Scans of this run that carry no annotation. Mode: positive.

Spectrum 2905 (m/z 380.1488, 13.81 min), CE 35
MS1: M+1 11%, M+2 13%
Very strong [> 50 %]: [251.146, 311.979]
Strong [20–50 %]: [234.042]
Medium [5–20 %]: [305.199]
Weak [≤ 5 %]: [310.986]

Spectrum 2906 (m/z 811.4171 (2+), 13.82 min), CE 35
Very strong [> 50 %]: [736.973]
Strong [20–50 %]: [680.330]
Medium [5–20 %]: [666.308, 681.053, 722.945, 788.549, 793.901, 1065.677, 1066.487, 1164.501, 1165.523, 1166.505, 1222.547]
Weak [≤ 5 %]: [727.803]

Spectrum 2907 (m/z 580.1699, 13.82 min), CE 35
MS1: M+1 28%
Very strong [> 50 %]: [211.097]
Strong [20–50 %]: [370.151]
Medium [5–20 %]: [167.086, 181.099, 331.878, 367.273]
Weak [≤ 5 %]: [193.184, 195.056, 212.124, 547.296]

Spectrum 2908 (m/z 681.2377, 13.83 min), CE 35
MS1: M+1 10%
Very strong [> 50 %]: [308.123, 309.210, 519.032]
Strong [20–50 %]: [518.133]
Weak [≤ 5 %]: [211.161, 470.051, 471.084]

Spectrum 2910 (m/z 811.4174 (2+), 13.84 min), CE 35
Very strong [> 50 %]: [736.999]
Strong [20–50 %]: [680.384]
Medium [5–20 %]: [666.252, 722.908, 788.328, 793.626, 1066.461, 1164.549, 1165.581, 1222.545]
Weak [≤ 5 %]: [728.012, 789.067, 802.124, 1166.507]

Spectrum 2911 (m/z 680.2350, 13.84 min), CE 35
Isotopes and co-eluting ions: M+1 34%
Very strong [> 50 %]: [308.104, 518.086]
Medium [5–20 %]: [211.101, 517.474]
Weak [≤ 5 %]: [233.123, 388.803, 470.140, 661.860]

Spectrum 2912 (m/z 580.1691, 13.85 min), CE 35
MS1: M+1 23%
Very strong [> 50 %]: [211.061]
Strong [20–50 %]: [370.003]
Medium [5–20 %]: [167.137, 181.206, 367.222]
Weak [≤ 5 %]: [193.216, 195.121, 331.671, 334.040, 547.284]

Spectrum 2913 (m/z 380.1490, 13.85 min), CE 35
Very strong [> 50 %]: [311.992]
Medium [5–20 %]: [234.128, 251.074]

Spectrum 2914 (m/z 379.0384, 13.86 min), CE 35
Very strong [> 50 %]: [310.971]
Strong [20–50 %]: [310.016]

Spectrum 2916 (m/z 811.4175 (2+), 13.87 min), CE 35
Very strong [> 50 %]: [680.230, 736.791]
Strong [20–50 %]: [737.487, 788.608, 1165.528]
Medium [5–20 %]: [666.101, 681.043, 723.069, 794.033, 1066.466, 1164.543, 1166.575, 1221.585, 1222.578]

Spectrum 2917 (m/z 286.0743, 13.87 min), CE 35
Very strong [> 50 %]: [122.034]
Medium [5–20 %]: [165.073, 268.122]

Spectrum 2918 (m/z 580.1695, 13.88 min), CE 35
Very strong [> 50 %]: [211.071]
Strong [20–50 %]: [369.999]
Medium [5–20 %]: [167.168, 181.130, 195.157, 367.233, 368.166, 547.354]
Weak [≤ 5 %]: [193.030, 332.004, 334.054, 335.283, 459.044, 550.189]

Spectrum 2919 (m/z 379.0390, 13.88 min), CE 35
Very strong [> 50 %]: [311.015]
Strong [20–50 %]: [310.137]

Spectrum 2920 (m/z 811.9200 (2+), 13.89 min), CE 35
Very strong [> 50 %]: [680.920, 737.353]
Strong [20–50 %]: [680.166, 736.678, 788.996]
Medium [5–20 %]: [666.309, 666.929, 723.493, 737.984, 793.858, 794.508, 1165.464, 1166.472, 1223.558]

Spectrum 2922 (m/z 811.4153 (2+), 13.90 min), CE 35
Very strong [> 50 %]: [680.546, 736.737]
Strong [20–50 %]: [737.477]
Medium [5–20 %]: [666.440, 679.896, 722.778, 728.235, 788.313, 789.060, 793.325, 1066.427, 1164.642, 1165.550, 1222.563]

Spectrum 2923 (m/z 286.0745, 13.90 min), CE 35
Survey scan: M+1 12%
Very strong [> 50 %]: [122.020]
Medium [5–20 %]: [165.003]
Weak [≤ 5 %]: [268.034]

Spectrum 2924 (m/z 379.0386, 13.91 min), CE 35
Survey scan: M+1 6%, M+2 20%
Very strong [> 50 %]: [310.979]
Strong [20–50 %]: [310.009]

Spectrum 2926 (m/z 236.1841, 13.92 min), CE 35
Very strong [> 50 %]: [86.116, 87.112]
Medium [5–20 %]: [166.173]
Weak [≤ 5 %]: [218.077]

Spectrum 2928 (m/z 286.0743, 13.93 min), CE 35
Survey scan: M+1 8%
Very strong [> 50 %]: [121.995]
Medium [5–20 %]: [165.098]

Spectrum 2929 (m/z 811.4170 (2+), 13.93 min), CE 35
Very strong [> 50 %]: [736.792]
Strong [20–50 %]: [680.510, 737.435, 788.551, 1165.478]
Medium [5–20 %]: [666.499, 679.888, 722.782, 728.388, 794.042, 1066.527, 1164.475, 1166.646, 1222.524]

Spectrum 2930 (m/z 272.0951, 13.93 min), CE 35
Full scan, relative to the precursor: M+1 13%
Very strong [> 50 %]: [151.057]
Medium [5–20 %]: [263.202]
Weak [≤ 5 %]: [121.115, 122.019, 133.159, 254.268]

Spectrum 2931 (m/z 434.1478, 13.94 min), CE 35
Very strong [> 50 %]: [313.019]
Strong [20–50 %]: [135.065, 151.049, 272.005]
Medium [5–20 %]: [133.165, 179.056, 284.105, 308.035]
Weak [≤ 5 %]: [231.136, 305.100]

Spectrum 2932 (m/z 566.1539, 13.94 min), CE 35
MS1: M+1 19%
Very strong [> 50 %]: [197.040]
Strong [20–50 %]: [178.992, 370.040]
Medium [5–20 %]: [167.052, 257.170, 275.146, 287.156, 293.054, 379.002, 391.172, 397.116, 414.923, 548.174]
Weak [≤ 5 %]: [221.092]

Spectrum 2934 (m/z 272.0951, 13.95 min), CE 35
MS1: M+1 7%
Very strong [> 50 %]: [151.084]
Medium [5–20 %]: [107.027]
Weak [≤ 5 %]: [133.172]

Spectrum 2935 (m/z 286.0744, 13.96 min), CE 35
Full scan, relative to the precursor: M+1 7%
Very strong [> 50 %]: [122.029]
Medium [5–20 %]: [165.083]

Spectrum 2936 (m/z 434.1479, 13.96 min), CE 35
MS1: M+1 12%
Very strong [> 50 %]: [313.034]
Strong [20–50 %]: [135.080, 151.159]
Medium [5–20 %]: [133.046, 179.027, 271.975, 284.133, 308.205]
Weak [≤ 5 %]: [231.172, 305.140]

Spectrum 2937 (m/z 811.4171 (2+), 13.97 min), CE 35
Very strong [> 50 %]: [680.227, 736.726]
Strong [20–50 %]: [737.426]
Medium [5–20 %]: [666.226, 681.028, 722.928, 788.364, 789.169, 793.881, 1066.466, 1164.447, 1165.468, 1222.521]
Weak [≤ 5 %]: [666.996]

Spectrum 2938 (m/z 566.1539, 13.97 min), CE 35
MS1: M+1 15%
Very strong [> 50 %]: [197.127]
Strong [20–50 %]: [179.160, 275.197, 370.015]
Medium [5–20 %]: [167.185, 191.055, 221.179, 287.128, 293.001, 379.186, 391.161, 397.096, 415.035, 548.120]

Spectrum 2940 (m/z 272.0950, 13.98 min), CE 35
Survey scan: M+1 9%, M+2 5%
Very strong [> 50 %]: [151.124]
Medium [5–20 %]: [107.113]
Weak [≤ 5 %]: [121.158, 133.070]

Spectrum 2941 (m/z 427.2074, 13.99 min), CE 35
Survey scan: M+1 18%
Very strong [> 50 %]: [177.068, 265.168]
Strong [20–50 %]: [248.154]
Medium [5–20 %]: [145.109, 410.121]
Weak [≤ 5 %]: [321.088, 339.063]

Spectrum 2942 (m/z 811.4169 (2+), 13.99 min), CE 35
Very strong [> 50 %]: [680.230, 736.766]
Strong [20–50 %]: [737.544, 1165.550]
Medium [5–20 %]: [666.398, 681.026, 723.076, 788.339, 788.988, 793.683, 1065.418, 1066.420, 1164.519, 1222.522]

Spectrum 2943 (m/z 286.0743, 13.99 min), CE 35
Very strong [> 50 %]: [122.022]
Medium [5–20 %]: [154.163, 165.127]
Weak [≤ 5 %]: [173.122, 211.118, 268.177, 277.092]

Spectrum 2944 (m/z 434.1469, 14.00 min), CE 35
Very strong [> 50 %]: [312.990]
Strong [20–50 %]: [135.062, 272.044, 308.154]
Medium [5–20 %]: [133.124, 151.129, 179.108, 284.116, 305.025]
Weak [≤ 5 %]: [231.177]

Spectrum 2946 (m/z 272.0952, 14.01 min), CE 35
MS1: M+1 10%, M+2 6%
Very strong [> 50 %]: [151.054]
Medium [5–20 %]: [107.146]
Weak [≤ 5 %]: [121.077, 140.045]

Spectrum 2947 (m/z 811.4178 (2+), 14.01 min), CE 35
Very strong [> 50 %]: [680.234, 736.785]
Strong [20–50 %]: [737.460]
Medium [5–20 %]: [666.204, 680.995, 722.823, 788.379, 789.004, 793.648, 802.092, 1066.464, 1164.542, 1165.559, 1222.558]

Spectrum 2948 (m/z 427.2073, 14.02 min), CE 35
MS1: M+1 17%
Very strong [> 50 %]: [177.207, 265.181]
Strong [20–50 %]: [248.219]
Medium [5–20 %]: [145.123, 410.283]
Weak [≤ 5 %]: [321.062, 339.212]

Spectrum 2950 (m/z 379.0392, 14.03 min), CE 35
Very strong [> 50 %]: [310.970]
Strong [20–50 %]: [309.980]

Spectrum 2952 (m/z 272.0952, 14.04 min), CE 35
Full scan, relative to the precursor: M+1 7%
Very strong [> 50 %]: [151.049]
Medium [5–20 %]: [107.147, 140.113]
Weak [≤ 5 %]: [122.114, 197.109]

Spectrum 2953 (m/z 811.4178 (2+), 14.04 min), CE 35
Very strong [> 50 %]: [736.800]
Strong [20–50 %]: [680.249, 788.498]
Medium [5–20 %]: [666.411, 680.955, 722.765, 737.518, 793.503, 1066.447, 1164.491, 1165.471, 1166.515, 1222.592]
Weak [≤ 5 %]: [723.427]

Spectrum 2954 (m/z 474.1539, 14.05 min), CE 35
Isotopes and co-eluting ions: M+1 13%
Very strong [> 50 %]: [308.134]
Medium [5–20 %]: [179.081]
Weak [≤ 5 %]: [162.040, 345.017]

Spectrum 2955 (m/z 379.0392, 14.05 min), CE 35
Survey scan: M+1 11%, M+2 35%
Very strong [> 50 %]: [311.003]
Strong [20–50 %]: [310.147]

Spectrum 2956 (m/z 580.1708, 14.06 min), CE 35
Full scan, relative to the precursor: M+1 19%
Very strong [> 50 %]: [211.096, 370.105]
Medium [5–20 %]: [167.167, 181.158, 367.318]
Weak [≤ 5 %]: [193.128, 195.144, 212.091, 213.175, 331.866, 333.952, 440.989, 547.312]

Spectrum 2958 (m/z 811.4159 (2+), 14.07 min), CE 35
Very strong [> 50 %]: [736.809]
Strong [20–50 %]: [680.005, 680.631, 737.452, 788.569]
Medium [5–20 %]: [666.498, 722.756, 794.063, 1066.522, 1164.509, 1165.549, 1166.662, 1222.541]
Weak [≤ 5 %]: [802.069]

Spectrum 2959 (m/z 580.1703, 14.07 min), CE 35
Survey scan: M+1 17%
Very strong [> 50 %]: [211.185, 370.100]
Medium [5–20 %]: [167.111, 181.064]
Weak [≤ 5 %]: [193.212, 195.170, 213.078, 331.840, 334.009, 367.228]

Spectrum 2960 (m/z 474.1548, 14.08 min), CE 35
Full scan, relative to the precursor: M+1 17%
Very strong [> 50 %]: [308.081]
Medium [5–20 %]: [179.086]
Weak [≤ 5 %]: [162.035, 345.092]

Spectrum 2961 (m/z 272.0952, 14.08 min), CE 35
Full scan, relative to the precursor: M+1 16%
Very strong [> 50 %]: [140.158, 151.074]
Medium [5–20 %]: [107.064, 254.103, 263.225]
Weak [≤ 5 %]: [122.060, 187.214, 197.130, 255.144]

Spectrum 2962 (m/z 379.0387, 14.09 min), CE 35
Very strong [> 50 %]: [311.024]
Strong [20–50 %]: [309.989]

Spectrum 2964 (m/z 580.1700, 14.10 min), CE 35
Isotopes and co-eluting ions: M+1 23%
Very strong [> 50 %]: [211.115, 370.063]
Medium [5–20 %]: [167.164, 181.148, 331.817, 367.363]
Weak [≤ 5 %]: [193.125, 195.174, 212.120, 213.204, 334.042, 441.008]

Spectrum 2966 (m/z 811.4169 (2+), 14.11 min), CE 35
Very strong [> 50 %]: [736.833]
Strong [20–50 %]: [680.482, 737.622]
Medium [5–20 %]: [666.335, 679.818, 722.832, 788.311, 793.693, 802.159, 1066.452, 1164.617, 1165.537, 1222.547]
Weak [≤ 5 %]: [1166.609]

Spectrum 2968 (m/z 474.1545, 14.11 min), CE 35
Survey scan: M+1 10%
Very strong [> 50 %]: [308.136]
Medium [5–20 %]: [179.061, 345.039]
Weak [≤ 5 %]: [162.140]

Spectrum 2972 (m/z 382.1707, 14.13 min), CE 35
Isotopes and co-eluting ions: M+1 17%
Very strong [> 50 %]: [220.144]
Medium [5–20 %]: [313.956]
Weak [≤ 5 %]: [202.118]

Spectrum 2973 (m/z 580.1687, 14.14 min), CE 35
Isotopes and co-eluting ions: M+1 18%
Very strong [> 50 %]: [211.073, 370.063]
Medium [5–20 %]: [167.078, 181.195, 367.307]
Weak [≤ 5 %]: [193.226, 195.111, 334.075, 368.266, 547.321, 548.350]

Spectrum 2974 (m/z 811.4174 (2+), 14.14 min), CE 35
Very strong [> 50 %]: [736.952]
Strong [20–50 %]: [680.190]
Medium [5–20 %]: [666.475, 680.976, 722.976, 788.333, 793.698, 1066.457, 1164.505, 1165.478, 1222.532]
Weak [≤ 5 %]: [789.079, 1065.477, 1166.434]

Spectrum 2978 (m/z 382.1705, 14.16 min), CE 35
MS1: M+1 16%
Very strong [> 50 %]: [220.129]
Medium [5–20 %]: [313.941]
Weak [≤ 5 %]: [202.142]

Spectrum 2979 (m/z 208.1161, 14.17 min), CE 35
Very strong [> 50 %]: [151.968, 162.194, 190.246, 191.147]
Strong [20–50 %]: [104.098, 149.091, 150.985, 167.022]
Medium [5–20 %]: [89.072, 146.076, 160.195, 180.121, 184.805, 187.065]

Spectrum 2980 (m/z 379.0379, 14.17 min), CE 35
Very strong [> 50 %]: [310.954]
Strong [20–50 %]: [309.967]

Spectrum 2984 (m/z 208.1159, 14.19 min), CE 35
Very strong [> 50 %]: [191.113]
Strong [20–50 %]: [104.105, 138.122, 152.110, 162.200, 167.007, 189.975]
Medium [5–20 %]: [146.142, 149.148, 151.179, 160.176, 166.075, 180.156, 184.997]

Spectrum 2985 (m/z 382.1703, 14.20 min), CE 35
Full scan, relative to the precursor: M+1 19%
Very strong [> 50 %]: [220.130]
Strong [20–50 %]: [313.928]
Weak [≤ 5 %]: [202.242, 364.201]

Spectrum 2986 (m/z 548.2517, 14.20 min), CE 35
Very strong [> 50 %]: [166.182, 382.087, 383.089]
Strong [20–50 %]: [220.242, 221.109, 492.709, 513.990, 530.347, 531.308, 536.857]
Medium [5–20 %]: [203.212, 483.564, 512.552, 535.843]

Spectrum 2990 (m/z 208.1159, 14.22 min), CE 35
Very strong [> 50 %]: [191.046]
Strong [20–50 %]: [104.094, 151.127, 152.179, 162.178, 190.034]
Medium [5–20 %]: [89.124, 132.994, 145.057, 148.185, 150.168, 160.123, 166.115, 167.013]

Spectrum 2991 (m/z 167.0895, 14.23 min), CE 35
Very strong [> 50 %]: [121.126]
Medium [5–20 %]: [120.197]
Weak [≤ 5 %]: [150.126]

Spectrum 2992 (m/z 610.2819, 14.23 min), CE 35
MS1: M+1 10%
Very strong [> 50 %]: [397.239, 398.260, 448.247, 449.247]
Strong [20–50 %]: [578.332]
Medium [5–20 %]: [195.061, 236.141, 365.157, 366.208, 368.243, 369.250, 436.214, 437.258, 577.406]

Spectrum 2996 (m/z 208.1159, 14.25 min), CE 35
Very strong [> 50 %]: [150.092, 190.201, 191.135]
Strong [20–50 %]: [104.115, 138.133, 148.189, 151.136, 162.113, 166.098]
Medium [5–20 %]: [145.017, 160.150, 167.055, 180.136, 184.905]

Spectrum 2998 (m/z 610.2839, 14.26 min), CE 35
Very strong [> 50 %]: [397.262, 398.254, 448.203, 449.297]
Strong [20–50 %]: [578.412]
Medium [5–20 %]: [195.024, 236.168, 365.175, 366.185, 368.289, 369.174, 436.201, 437.237, 577.413]

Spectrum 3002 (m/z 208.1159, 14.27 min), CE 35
Very strong [> 50 %]: [138.164, 150.171, 152.109, 162.189, 166.135, 167.020, 190.054, 191.124]
Strong [20–50 %]: [151.159, 184.790]
Medium [5–20 %]: [89.121, 90.976, 107.006, 180.121]

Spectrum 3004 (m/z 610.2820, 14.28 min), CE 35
Very strong [> 50 %]: [398.216, 449.165]
Strong [20–50 %]: [397.242, 448.149, 578.343]
Medium [5–20 %]: [195.095, 196.137, 236.194, 286.196, 366.230, 368.224, 369.212, 436.251, 437.244]

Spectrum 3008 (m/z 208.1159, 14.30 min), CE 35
Very strong [> 50 %]: [150.185, 166.105, 167.018, 190.164, 191.109]
Strong [20–50 %]: [138.054, 148.092, 162.040, 180.222]
Medium [5–20 %]: [90.047, 164.124, 179.139, 196.161, 199.113]

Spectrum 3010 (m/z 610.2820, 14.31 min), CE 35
Very strong [> 50 %]: [397.237, 398.270, 448.226, 449.231]
Strong [20–50 %]: [578.358]
Medium [5–20 %]: [195.091, 236.193, 286.238, 365.248, 366.251, 369.235, 436.198, 437.280, 577.726]

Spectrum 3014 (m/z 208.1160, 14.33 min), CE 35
Very strong [> 50 %]: [138.141, 167.099, 190.070]
Strong [20–50 %]: [148.045, 149.128, 150.146, 162.212, 180.071, 184.875, 191.135]
Medium [5–20 %]: [121.062, 164.141, 176.004, 199.208]

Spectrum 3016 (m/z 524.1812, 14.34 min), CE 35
Very strong [> 50 %]: [359.022]
Medium [5–20 %]: [261.279, 362.194, 377.112, 395.228, 439.228, 506.111]
Weak [≤ 5 %]: [330.996, 361.341, 478.938, 507.213, 514.809]

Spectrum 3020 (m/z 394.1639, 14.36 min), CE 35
Very strong [> 50 %]: [265.112]
Strong [20–50 %]: [162.054, 179.046]
Medium [5–20 %]: [247.973, 319.214]
Weak [≤ 5 %]: [308.096, 376.204]

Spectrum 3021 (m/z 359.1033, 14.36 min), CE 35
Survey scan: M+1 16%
Very strong [> 50 %]: [261.130]
Medium [5–20 %]: [341.178]
Weak [≤ 5 %]: [282.024]

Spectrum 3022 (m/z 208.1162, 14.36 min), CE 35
Very strong [> 50 %]: [167.092]
Strong [20–50 %]: [152.126, 162.147, 184.898, 190.038, 191.125]
Medium [5–20 %]: [125.896, 133.116, 134.175, 145.177, 151.160, 159.955, 185.804]
Weak [≤ 5 %]: [174.970]

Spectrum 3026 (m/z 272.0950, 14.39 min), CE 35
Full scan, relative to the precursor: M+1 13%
Very strong [> 50 %]: [151.082]
Medium [5–20 %]: [107.064]
Weak [≤ 5 %]: [121.056, 122.108, 133.082]

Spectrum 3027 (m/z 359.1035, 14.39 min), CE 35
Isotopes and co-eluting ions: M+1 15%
Very strong [> 50 %]: [261.099]
Medium [5–20 %]: [341.172]
Weak [≤ 5 %]: [281.998]

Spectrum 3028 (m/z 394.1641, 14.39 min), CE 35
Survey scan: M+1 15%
Very strong [> 50 %]: [265.035]
Strong [20–50 %]: [162.021, 179.052]
Medium [5–20 %]: [248.096, 319.179]
Weak [≤ 5 %]: [308.114, 376.115]

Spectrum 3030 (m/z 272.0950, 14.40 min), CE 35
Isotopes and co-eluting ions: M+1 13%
Very strong [> 50 %]: [151.039]
Medium [5–20 %]: [107.119]
Weak [≤ 5 %]: [121.085, 122.053, 133.139]

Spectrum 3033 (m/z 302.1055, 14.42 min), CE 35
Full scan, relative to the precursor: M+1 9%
Very strong [> 50 %]: [181.162]
Medium [5–20 %]: [284.101]
Weak [≤ 5 %]: [163.214, 165.125, 212.889, 237.943, 239.747, 256.085, 284.934]

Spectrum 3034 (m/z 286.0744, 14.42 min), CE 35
Very strong [> 50 %]: [122.042]
Medium [5–20 %]: [165.105]

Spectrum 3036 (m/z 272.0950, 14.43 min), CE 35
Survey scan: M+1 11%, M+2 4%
Very strong [> 50 %]: [151.092]
Weak [≤ 5 %]: [121.123, 122.058, 133.093]

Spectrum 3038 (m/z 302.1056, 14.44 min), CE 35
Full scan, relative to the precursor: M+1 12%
Very strong [> 50 %]: [181.145]
Medium [5–20 %]: [256.049, 284.188]
Weak [≤ 5 %]: [229.069, 244.052, 285.180]

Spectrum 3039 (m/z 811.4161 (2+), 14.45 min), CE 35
Very strong [> 50 %]: [736.779]
Strong [20–50 %]: [680.516, 737.538, 788.466, 1165.500]
Medium [5–20 %]: [666.401, 679.869, 722.849, 728.214, 793.272, 793.998, 1066.470, 1164.518, 1222.571]

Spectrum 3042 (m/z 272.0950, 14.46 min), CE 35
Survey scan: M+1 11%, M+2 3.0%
Very strong [> 50 %]: [151.031]
Medium [5–20 %]: [107.187]
Weak [≤ 5 %]: [122.036, 133.202]

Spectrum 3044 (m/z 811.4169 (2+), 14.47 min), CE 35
Very strong [> 50 %]: [736.925]
Strong [20–50 %]: [680.241]
Medium [5–20 %]: [666.447, 681.057, 722.804, 788.355, 789.113, 793.695, 1066.464, 1164.639, 1165.633]
Weak [≤ 5 %]: [728.053, 737.947, 1222.550]

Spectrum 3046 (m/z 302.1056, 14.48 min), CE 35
Very strong [> 50 %]: [181.139]
Strong [20–50 %]: [284.110]
Medium [5–20 %]: [237.250, 255.997, 273.899, 284.945, 289.155, 293.246]
Weak [≤ 5 %]: [187.221, 214.146, 220.749, 234.747, 260.059, 270.859]

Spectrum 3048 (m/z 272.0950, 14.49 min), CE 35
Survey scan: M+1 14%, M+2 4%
Very strong [> 50 %]: [151.080]
Weak [≤ 5 %]: [107.085, 121.101, 122.008, 254.067]

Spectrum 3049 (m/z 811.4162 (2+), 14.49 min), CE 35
Very strong [> 50 %]: [736.977]
Strong [20–50 %]: [680.531]
Medium [5–20 %]: [666.315, 679.929, 722.831, 728.057, 788.281, 788.964, 793.715, 1066.437, 1164.668, 1165.564, 1222.509]
Weak [≤ 5 %]: [1166.506]

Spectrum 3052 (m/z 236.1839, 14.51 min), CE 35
Very strong [> 50 %]: [86.116]
Medium [5–20 %]: [166.086]

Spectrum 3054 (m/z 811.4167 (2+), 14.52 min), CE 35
Very strong [> 50 %]: [736.781]
Strong [20–50 %]: [680.500, 737.552, 788.522, 1165.567]
Medium [5–20 %]: [666.232, 679.894, 722.792, 723.578, 793.727, 1066.456, 1164.577, 1166.568, 1222.557]

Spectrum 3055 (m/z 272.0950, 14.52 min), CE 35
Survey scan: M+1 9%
Very strong [> 50 %]: [151.096]
Medium [5–20 %]: [107.042]
Weak [≤ 5 %]: [122.146, 227.241, 254.142]

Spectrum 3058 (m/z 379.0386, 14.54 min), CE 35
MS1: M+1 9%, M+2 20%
Very strong [> 50 %]: [311.002]
Strong [20–50 %]: [309.991]

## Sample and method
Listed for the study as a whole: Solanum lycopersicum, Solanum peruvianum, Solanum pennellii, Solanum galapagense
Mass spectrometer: LTQ-FT (Thermo Fisher Scientific)
Sample: tissue: fruit; cultivar: LA1589; organism: Solanum pimpinellifolium
Project: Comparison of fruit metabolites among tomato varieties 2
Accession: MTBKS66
